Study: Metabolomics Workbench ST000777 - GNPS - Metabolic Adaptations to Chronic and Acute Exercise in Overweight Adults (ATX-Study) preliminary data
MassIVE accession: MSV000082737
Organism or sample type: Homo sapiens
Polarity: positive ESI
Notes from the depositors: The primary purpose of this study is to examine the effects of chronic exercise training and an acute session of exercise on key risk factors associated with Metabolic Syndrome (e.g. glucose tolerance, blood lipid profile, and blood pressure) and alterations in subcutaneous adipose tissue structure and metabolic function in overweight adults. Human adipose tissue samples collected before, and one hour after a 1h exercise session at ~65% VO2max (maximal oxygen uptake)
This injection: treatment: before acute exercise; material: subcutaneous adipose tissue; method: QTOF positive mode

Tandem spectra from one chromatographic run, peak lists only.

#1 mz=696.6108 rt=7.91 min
88.114(62)
100.112(5)
102.129(9)
311.291(9)
313.272(7)
397.293(14)
423.311(37)
437.362(4)
465.395(10)
493.423(22)
577.520(100)
579.529(8)
581.541(51)
633.481(4)

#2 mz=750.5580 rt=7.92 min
88.113(18)
184.075(4)
451.338(26)
453.358(35)
477.359(100)
479.375(21)
505.386(13)
549.493(12)
575.502(28)
608.590(4)
609.527(7)
707.505(5)
733.601(28)

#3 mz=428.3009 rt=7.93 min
73.032(3)
88.110(3)
102.127(2)
121.063(3)
133.085(2)
165.092(5)
177.112(2)
209.119(1)
227.134(1)
271.156(31)
277.215(3)
299.148(13)
383.275(7)
428.301(100)

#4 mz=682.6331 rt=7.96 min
88.076(4)
88.113(72)
496.271(6)
497.256(4)
553.336(16)
609.385(6)
609.404(5)
665.474(43)
682.625(100)

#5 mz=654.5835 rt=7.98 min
355.284(28)
356.288(42)
357.290(26)
380.287(10)
381.293(13)
382.303(15)
383.307(13)
407.317(19)
408.317(46)
409.322(54)
521.441(11)
547.474(9)
548.470(22)
549.477(100)

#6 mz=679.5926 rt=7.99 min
59.063(34)
379.292(11)
381.303(44)
381.322(6)
382.301(55)
384.319(7)
407.313(48)
408.319(63)
489.387(8)
490.398(26)
492.413(23)
573.482(38)
574.488(100)
662.531(22)

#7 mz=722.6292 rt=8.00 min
88.113(34)
100.114(1)
102.129(2)
321.210(1)
423.312(4)
425.325(1)
463.379(1)
491.406(5)
519.442(4)
575.500(2)
581.545(1)
603.533(6)
607.562(2)
722.625(100)

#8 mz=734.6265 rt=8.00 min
83.087(1)
100.113(18)
184.073(3)
336.185(3)
392.210(1)
609.263(1)
617.508(1)
674.465(8)
734.626(100)

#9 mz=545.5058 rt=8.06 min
81.072(3)
133.096(3)
191.078(2)
203.167(1)
297.250(1)
299.281(3)
325.292(5)
339.298(3)
365.147(3)
413.273(4)
435.400(10)
472.409(4)
545.508(100)

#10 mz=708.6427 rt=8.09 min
83.085(2)
88.079(3)
88.114(64)
100.115(10)
317.215(3)
322.213(7)
551.321(2)
607.392(18)
626.513(5)
648.489(7)
648.525(3)
663.453(16)
691.481(4)
708.643(100)

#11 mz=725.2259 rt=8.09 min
59.061(44)
102.129(17)
335.122(31)
579.531(55)
643.516(43)
643.539(51)
725.218(100)

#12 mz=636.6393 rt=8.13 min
59.063(12)
88.113(2)
337.273(33)
339.288(29)
527.489(2)
554.458(12)
556.421(3)
578.551(2)
600.591(3)
601.518(58)
601.557(3)
618.608(7)
619.531(26)
636.635(100)

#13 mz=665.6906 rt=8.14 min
337.273(19)
338.277(18)
339.288(7)
340.293(8)
365.306(6)
366.308(6)
367.321(18)
368.324(23)
630.552(100)
648.564(24)
665.690(4)

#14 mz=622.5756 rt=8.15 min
165.163(5)
307.302(7)
337.272(85)
338.279(18)
339.287(19)
364.286(15)
365.294(10)
535.256(7)
587.541(100)
604.541(5)
604.600(35)
605.539(44)
605.556(56)
622.574(55)

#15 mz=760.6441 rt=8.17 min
100.113(17)
184.073(32)
185.076(3)
331.152(2)
367.323(4)
368.334(2)
496.340(2)
574.428(2)
575.520(2)
700.495(2)
760.641(100)

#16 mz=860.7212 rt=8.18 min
88.113(12)
561.400(4)
561.420(17)
575.510(3)
587.432(3)
603.539(3)
675.630(8)
759.551(3)
773.629(6)
800.427(7)
825.653(3)
842.697(3)
843.642(3)
860.718(100)

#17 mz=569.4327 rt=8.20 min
237.160(3)
569.431(100)

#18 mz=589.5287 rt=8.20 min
59.062(8)
587.664(8)
589.535(100)

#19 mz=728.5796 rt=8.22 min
311.237(5)
337.275(5)
381.299(4)
383.313(18)
392.296(2)
453.360(2)
455.311(5)
457.326(2)
587.530(3)
623.504(9)
710.524(2)
710.544(2)
711.563(4)
728.581(100)

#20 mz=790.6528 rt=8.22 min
184.074(32)
265.257(4)
267.265(4)
491.370(56)
493.385(67)
517.389(52)
519.383(9)
549.491(11)
575.500(32)
601.521(29)
605.546(100)
730.446(7)
730.528(5)
773.633(20)

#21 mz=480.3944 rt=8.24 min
88.112(100)
89.119(51)
372.969(25)
420.313(56)
480.400(87)

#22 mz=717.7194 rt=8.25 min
88.114(33)
163.151(4)
184.073(86)
370.299(4)
417.304(7)
494.430(9)
602.517(7)
630.615(22)
635.499(7)
657.482(11)
700.557(10)
700.585(7)
700.608(7)
717.719(100)

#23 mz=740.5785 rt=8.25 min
161.129(10)
443.306(15)
445.338(16)
467.328(8)
467.369(100)
467.399(12)
517.424(87)
523.379(25)
525.391(12)
551.504(62)
577.502(6)
577.526(41)
599.523(12)
681.499(13)

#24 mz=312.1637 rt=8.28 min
57.075(4)
73.032(12)
89.057(9)
133.083(22)
177.106(6)
183.102(46)
239.147(54)
267.146(4)
295.135(18)
295.194(40)
312.160(100)

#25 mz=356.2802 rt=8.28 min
73.030(24)
89.057(8)
121.064(31)
133.081(5)
165.090(25)
177.111(12)
227.127(100)
239.142(10)
283.172(35)
311.166(28)

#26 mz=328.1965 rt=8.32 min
73.028(10)
89.061(18)
98.981(6)
133.085(29)
177.108(6)
239.145(5)
252.056(4)
283.173(100)
293.157(4)
310.199(6)
311.151(15)
311.162(24)
311.177(35)
328.196(93)

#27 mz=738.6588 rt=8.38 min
100.113(3)
101.117(1)
102.128(40)
165.090(18)
310.142(16)
429.370(3)
437.327(1)
439.343(1)
580.538(2)
605.559(1)
678.513(2)
738.653(100)

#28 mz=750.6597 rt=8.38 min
88.113(39)
451.347(2)
491.406(4)
519.435(7)
547.471(3)
575.516(1)
603.535(2)
733.606(2)
750.655(100)

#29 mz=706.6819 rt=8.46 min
263.235(5)
407.314(82)
409.330(100)
411.347(4)
435.348(15)
463.376(6)
489.392(14)
491.410(9)
517.424(11)
519.441(15)
545.454(6)
573.486(14)
601.518(96)
689.568(17)

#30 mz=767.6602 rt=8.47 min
467.370(3)
468.370(9)
493.389(11)
494.393(13)
578.519(8)
685.536(100)
767.656(53)
